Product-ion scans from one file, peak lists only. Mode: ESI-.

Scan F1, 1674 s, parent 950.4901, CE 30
m/z  INTENSITY
102.934  71
130.940  31
146.924  100
192.929  9

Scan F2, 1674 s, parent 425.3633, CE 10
m/z  INTENSITY
424.351  1
425.200  2
425.363  100

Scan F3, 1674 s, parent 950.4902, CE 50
m/z  INTENSITY
86.950  8
90.934  4
102.934  100
130.940  61
146.924  19

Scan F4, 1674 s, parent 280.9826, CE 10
m/z  INTENSITY
280.236  4
280.264  1
280.982  100
281.122  1
281.139  4
281.166  1
281.248  9
281.284  1

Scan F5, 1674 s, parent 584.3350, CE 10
m/z  INTENSITY
303.232  1
584.334  100

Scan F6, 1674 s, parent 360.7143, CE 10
m/z  INTENSITY
360.222  1
360.263  1
360.714  67
361.205  100

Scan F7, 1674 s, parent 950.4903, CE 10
m/z  INTENSITY
102.934  5
146.924  18
148.940  11
192.929  100

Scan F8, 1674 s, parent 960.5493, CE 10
m/z  INTENSITY
174.955  100

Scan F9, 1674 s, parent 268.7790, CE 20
m/z  INTENSITY
118.992  6
126.905  20
200.881  1
268.779  100

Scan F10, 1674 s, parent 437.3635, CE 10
m/z  INTENSITY
436.283  2
436.351  7
436.386  1
437.263  5
437.292  3
437.363  100

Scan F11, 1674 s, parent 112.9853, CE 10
m/z  INTENSITY
68.995  100
112.985  70

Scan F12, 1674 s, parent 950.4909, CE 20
m/z  INTENSITY
102.933  38
130.939  12
146.923  100
148.939  11
192.929  70

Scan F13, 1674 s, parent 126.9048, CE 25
m/z  INTENSITY
126.905  100

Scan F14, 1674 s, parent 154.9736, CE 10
m/z  INTENSITY
110.984  53
154.973  100

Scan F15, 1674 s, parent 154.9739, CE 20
m/z  INTENSITY
66.994  15
110.984  100
154.974  17

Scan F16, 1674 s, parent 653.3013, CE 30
m/z  INTENSITY
78.958  34
255.232  5
267.232  16
285.125  52
352.358  5
353.341  9
396.384  19
408.384  15
447.134  14
653.300  100

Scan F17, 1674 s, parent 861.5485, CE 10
m/z  INTENSITY
102.956  12
104.953  1
800.670  1
861.547  100

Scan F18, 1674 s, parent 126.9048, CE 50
m/z  INTENSITY
126.905  100

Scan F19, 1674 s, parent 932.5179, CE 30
m/z  INTENSITY
146.962  38
174.956  100

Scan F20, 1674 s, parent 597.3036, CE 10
m/z  INTENSITY
596.291  2
596.437  1
596.495  6
597.303  100
597.448  1
597.506  3

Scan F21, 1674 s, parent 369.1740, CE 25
m/z  INTENSITY
96.960  1
168.989  3
218.986  1
369.174  100

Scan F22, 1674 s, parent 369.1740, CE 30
m/z  INTENSITY
96.960  5
118.993  1
168.989  2
369.174  100

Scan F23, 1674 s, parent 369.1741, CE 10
m/z  INTENSITY
168.989  1
369.174  100

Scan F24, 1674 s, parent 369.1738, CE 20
m/z  INTENSITY
168.989  2
369.173  100

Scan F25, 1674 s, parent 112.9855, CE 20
m/z  INTENSITY
68.996  100
112.985  7

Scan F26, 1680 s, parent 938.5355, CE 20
m/z  INTENSITY
112.987  100
180.974  24

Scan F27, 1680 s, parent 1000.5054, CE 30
m/z  INTENSITY
146.962  9
174.957  100

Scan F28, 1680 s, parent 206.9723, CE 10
m/z  INTENSITY
161.045  5
162.982  25
206.972  100

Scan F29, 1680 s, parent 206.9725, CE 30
m/z  INTENSITY
75.003  15
118.993  100
162.983  68

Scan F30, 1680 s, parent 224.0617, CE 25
m/z  INTENSITY
96.960  99
224.062  100

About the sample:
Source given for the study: Homo sapiens
Dataset: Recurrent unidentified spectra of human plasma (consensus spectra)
